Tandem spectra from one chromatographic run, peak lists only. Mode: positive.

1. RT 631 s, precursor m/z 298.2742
81.0702 786
83.0858 497
85.1014 315
95.0857 999
97.1014 591
107.0858 173
109.1014 542
111.1170 267
119.0858 171
121.1014 200
123.1170 346
133.1014 196
137.1328 262
147.1172 187
155.1432 692
245.2267 584
263.2372 609
281.2475 266

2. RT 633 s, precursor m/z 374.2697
81.0702 223
86.0967 462
93.0702 192
95.0493 179
95.0857 258
105.0700 346
107.0858 259
109.1013 216
119.0858 275
121.1013 197
126.0915 254
131.0858 169
133.1014 209
145.1013 270
147.1171 170
159.1173 212
226.1442 999
374.2741 752

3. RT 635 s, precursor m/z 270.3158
172.1124 20
184.1122 20
200.1437 61
214.1594 63
242.1908 279
270.3158 999

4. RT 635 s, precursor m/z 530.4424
75.0444 14
81.0702 11
85.1014 8
88.0760 21
93.0699 10
95.0857 13
102.0915 126
107.0858 8
109.1014 12
114.0916 14
119.0858 7
121.1015 8
132.1023 12
133.1014 7
213.1852 34
300.2899 113
362.3266 16
530.4420 999

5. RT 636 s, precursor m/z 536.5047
81.0702 46
91.0543 35
93.0701 45
94.0654 118
95.0857 40
109.1014 33
119.0858 40
121.1015 33
133.1014 32
250.2534 58
256.2642 33
262.2534 999
280.2637 156
518.4941 64

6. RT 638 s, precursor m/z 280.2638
81.0701 827
83.0858 488
93.0700 257
95.0857 999
97.1013 359
107.0857 246
109.1014 650
119.0857 229
121.1013 276
123.1170 316
133.1014 352
135.1170 210
147.1170 250
149.1327 188
161.1326 227
245.2266 649
263.2371 571
280.2634 401

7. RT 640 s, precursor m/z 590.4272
85.1014 202
87.0443 144
89.0599 999
121.0649 268
133.0861 767
135.0807 104
147.0807 131
149.0964 108
163.1122 59
165.0914 173
177.1126 213
209.1174 131
247.2059 241
291.2319 435
335.2582 86
447.2601 85
573.4014 153
590.4295 69

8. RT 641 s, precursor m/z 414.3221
85.1014 288
89.0599 561
91.0542 31
93.0700 103
121.0649 809
133.0861 293
147.0806 62
165.0913 502
177.1126 73
183.1018 48
209.1174 130
227.1280 31
247.2058 72
271.1542 999
291.2318 58
397.2958 66

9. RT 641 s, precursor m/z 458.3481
85.1014 252
87.0442 41
89.0598 852
91.0542 38
93.0700 95
121.0649 811
133.0861 655
147.0806 112
165.0913 564
177.1126 105
209.1174 223
227.1280 62
247.2059 211
271.1538 41
291.2318 206
315.1804 999
441.3216 214
447.3476 35

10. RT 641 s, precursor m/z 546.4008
85.1014 203
87.0443 117
89.0599 999
93.0700 51
121.0650 362
133.0861 716
135.0807 53
147.0807 122
149.0963 84
163.1120 50
165.0913 258
177.1127 196
209.1176 125
247.2059 245
291.2319 407
335.2583 106
403.2333 188
529.3742 214

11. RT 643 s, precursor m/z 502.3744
85.1014 205
87.0441 65
89.0599 999
93.0700 106
121.0649 600
133.0861 663
135.0805 143
147.0805 136
149.0964 188
163.1120 80
165.0913 401
177.1127 172
209.1172 136
247.2058 155
291.2318 383
307.2271 70
359.2069 440
485.3480 245

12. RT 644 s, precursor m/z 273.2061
83.0493 114
97.0649 94
101.0598 127
111.0442 927
115.0755 659
129.0547 402
143.0704 818
147.0653 74
161.0810 999

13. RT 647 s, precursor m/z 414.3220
85.1013 135
89.0598 592
93.0700 133
95.0856 77
99.0442 63
119.0855 62
121.0649 880
133.0860 312
135.0804 84
147.0807 81
165.0914 566
177.1124 85
183.1016 61
209.1174 137
271.1541 999
291.2325 82
396.3646 96
397.2963 120

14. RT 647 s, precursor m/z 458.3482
81.0701 172
85.1014 195
89.0599 976
93.0701 186
95.0859 193
109.1012 185
119.0856 135
121.0650 999
133.0862 739
135.0806 272
147.0810 149
165.0913 617
177.1127 129
209.1174 311
219.1377 221
291.2318 220
315.1807 859
441.3216 248

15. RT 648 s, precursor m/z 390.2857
81.0701 68
83.0494 147
97.0649 114
101.0598 209
111.0442 999
115.0755 472
129.0547 556
139.1120 122
143.0704 582
147.0653 167
161.0811 827
163.1483 192
171.1381 82
181.1588 179
213.1851 171
309.2061 89
341.2342 74
359.2435 95

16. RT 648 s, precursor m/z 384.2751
117.0547 999
121.0649 78
133.0649 62
135.0806 34
149.0963 108
165.0912 40
177.0912 129
255.1229 501

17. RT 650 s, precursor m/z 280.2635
81.0701 962
83.0857 493
93.0700 281
95.0856 999
97.1013 388
107.0857 221
109.1013 730
119.0857 253
121.1013 308
123.1169 383
133.1013 359
135.1169 225
147.1170 286
149.1326 213
161.1327 235
245.2265 655
263.2370 647
280.2631 512

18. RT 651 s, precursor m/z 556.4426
85.1014 177
87.0442 50
89.0598 999
97.1013 44
111.1170 32
117.0911 60
133.0861 593
177.1124 195
221.1386 33
257.2478 88
301.2737 47
371.2281 57
539.4161 101

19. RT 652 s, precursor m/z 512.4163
85.1014 172
87.0442 37
89.0599 999
97.1013 39
111.1171 31
117.0911 53
133.0861 545
177.1124 168
257.2477 71
301.2737 47
327.2015 93
495.3894 118

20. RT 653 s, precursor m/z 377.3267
83.0857 52
85.1014 434
89.0598 999
95.0856 38
97.1014 47
99.1169 38
107.0704 65
111.1170 35
133.0861 441
151.0967 82
177.1124 98
195.1229 423
345.2528 61
377.3313 70

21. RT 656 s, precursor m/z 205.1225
91.0543 80
113.9637 53
121.0649 163
131.0493 34
132.0571 100
135.0806 61
144.0571 107
145.0649 75
147.0806 215
149.0600 117
158.0729 193
159.0807 331
161.0964 82
163.0756 227
172.0885 236
175.1120 50
187.1120 182
205.1226 999

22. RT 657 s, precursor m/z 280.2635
81.0702 694
83.0858 471
93.0701 193
95.0857 842
97.1013 391
107.0856 190
109.1014 600
121.1013 270
123.1170 366
133.1013 260
135.1170 242
147.1171 228
149.1327 230
161.1327 206
163.1484 201
245.2266 666
263.2372 999
280.2635 710

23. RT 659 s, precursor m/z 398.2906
85.1014 133
117.0547 999
121.0649 71
133.0649 59
135.0805 32
149.0963 115
165.0912 39
177.0912 118
255.1229 350

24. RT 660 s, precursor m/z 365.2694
105.0702 58
107.0858 57
119.0858 122
133.1015 999
141.1274 54
161.0965 145
165.1278 472
177.0914 118
193.1227 164
205.1592 62
241.1956 169
245.2270 151
255.2112 168
259.2061 104
273.2218 132
301.2165 130
315.2324 200
333.2432 256

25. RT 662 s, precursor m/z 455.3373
81.0702 678
83.0857 521
93.0702 344
95.0857 858
97.1014 412
107.0860 440
109.1014 597
111.0443 999
115.0752 411
119.0856 378
121.1016 482
129.0545 437
133.1017 612
143.0709 444
147.1176 364
161.0813 504
161.1329 346
245.2263 469

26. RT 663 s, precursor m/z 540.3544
81.0703 85
85.1014 95
89.0599 260
95.0857 202
97.0650 133
107.0857 80
109.1013 111
114.0550 69
117.0548 240
123.0804 85
133.0863 187
135.1168 65
198.1488 119
207.1747 84
276.2322 268
314.1599 145
316.1757 244
522.3436 999

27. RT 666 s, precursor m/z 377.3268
85.1014 118
89.0599 999
107.0704 85
133.0861 472
151.0964 84
177.1124 51
195.1230 500
336.2440 42
345.2417 34

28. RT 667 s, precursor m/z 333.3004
85.1015 199
89.0599 999
107.0705 55
133.0862 185
151.0968 321

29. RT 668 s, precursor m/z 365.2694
81.0701 64
89.0600 79
93.0702 74
107.0855 67
111.1167 78
117.0548 183
119.0857 62
121.1018 92
133.1013 56
149.0965 269
151.0970 58
151.1121 52
163.1120 123
165.1277 55
177.1276 82
324.2447 55
333.2430 999
365.2642 62

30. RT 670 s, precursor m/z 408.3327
85.1015 73
87.0443 45
89.0599 150
103.0756 32
117.0548 999
161.0813 31
163.0969 64
223.1182 153
257.2478 38

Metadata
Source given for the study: environmental samples
Acquired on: Q Exactive
Preparation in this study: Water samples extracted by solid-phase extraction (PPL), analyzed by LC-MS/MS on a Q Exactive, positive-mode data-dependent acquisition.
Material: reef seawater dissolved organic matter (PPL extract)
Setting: coral reef, Moorea
Extract: solid-phase extraction (PPL)
Project: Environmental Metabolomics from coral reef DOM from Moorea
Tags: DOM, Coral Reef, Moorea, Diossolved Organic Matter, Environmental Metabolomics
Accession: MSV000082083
